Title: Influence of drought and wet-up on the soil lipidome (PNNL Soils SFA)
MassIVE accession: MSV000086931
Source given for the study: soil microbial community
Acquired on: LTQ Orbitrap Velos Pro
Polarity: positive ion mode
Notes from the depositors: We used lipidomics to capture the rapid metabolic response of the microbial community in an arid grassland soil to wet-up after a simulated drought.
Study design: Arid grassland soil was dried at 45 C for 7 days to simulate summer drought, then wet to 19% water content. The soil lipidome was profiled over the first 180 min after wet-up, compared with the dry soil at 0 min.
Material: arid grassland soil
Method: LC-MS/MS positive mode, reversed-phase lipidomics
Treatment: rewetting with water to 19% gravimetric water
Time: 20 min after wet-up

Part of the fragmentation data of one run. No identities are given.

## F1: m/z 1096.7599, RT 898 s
over 25%: 643.4644,661.4969,1078.9215
5 to 25%: 592.4492,625.5504,647.5869,931.7993
up to 5%: 629.5651

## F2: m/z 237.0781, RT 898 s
over 25%: 194.9654,219.1265
5 to 25%: 123.1074,139.0076,163.1313,167.0301,191.1299,222.1417
up to 5%: 137.1187,181.1051,193.0751,207.0130

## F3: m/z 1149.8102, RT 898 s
over 25%: 1132.0383
5 to 25%: 609.5834,611.0103,627.5720,628.5847,826.7789,871.6448,1061.8079,1073.9226,1089.8573,1106.1028,1113.9259,1117.8917,1132.9965

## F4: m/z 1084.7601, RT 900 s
over 25%: 661.4608,675.5218,1066.8512
5 to 25%: 643.5795,657.4583,689.5521,1049.0165
up to 5%: 592.4912,662.3966,671.4276,806.5953,919.9528,1040.8314,1052.8210

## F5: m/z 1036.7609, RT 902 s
over 25%: 609.4405,627.4838,1018.8146
up to 5%: 558.4463,591.4679,645.4982,887.7585,905.7959

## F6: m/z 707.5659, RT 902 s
over 25%: 594.4984
5 to 25%: 245.1039,358.2447,463.3969,576.4761,689.5837
up to 5%: 227.1255,481.4283,679.6810,688.6547

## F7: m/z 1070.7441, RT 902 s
over 25%: 629.4133,647.4418,1052.8645
5 to 25%: 578.5150,611.4772,905.7447
up to 5%: 643.4860,661.6143,705.7012,1026.8663,1034.8883,1052.0045

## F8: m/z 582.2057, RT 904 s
over 25%: 237.0133,533.1085
5 to 25%: 371.0588,563.4849,564.5598
up to 5%: 311.0609

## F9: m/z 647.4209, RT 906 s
over 25%: 535.2961,591.3589,647.4210
5 to 25%: 479.2336
up to 5%: 177.0542

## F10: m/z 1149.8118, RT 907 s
over 25%: 841.6327,874.4307,1016.8666,1080.6287,1114.1573,1131.9430
5 to 25%: 610.4006,665.4555,789.6468,897.7459,1009.6599,1034.2983,1037.8862,1104.7496

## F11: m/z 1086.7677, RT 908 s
over 25%: 644.4893,661.4881,662.5396,663.5247,1068.8623
5 to 25%: 643.5234,645.4525,676.5706,808.5856,921.8396,1042.9967,1050.9689
up to 5%: 1054.8861,1059.0963

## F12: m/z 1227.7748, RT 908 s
over 25%: 826.6652,839.5211,952.6047,1099.7732,1209.9883
5 to 25%: 536.4053,713.5461,861.6187,1052.8060,1071.5715,1099.0930,1167.9249,1191.9252,1195.8704
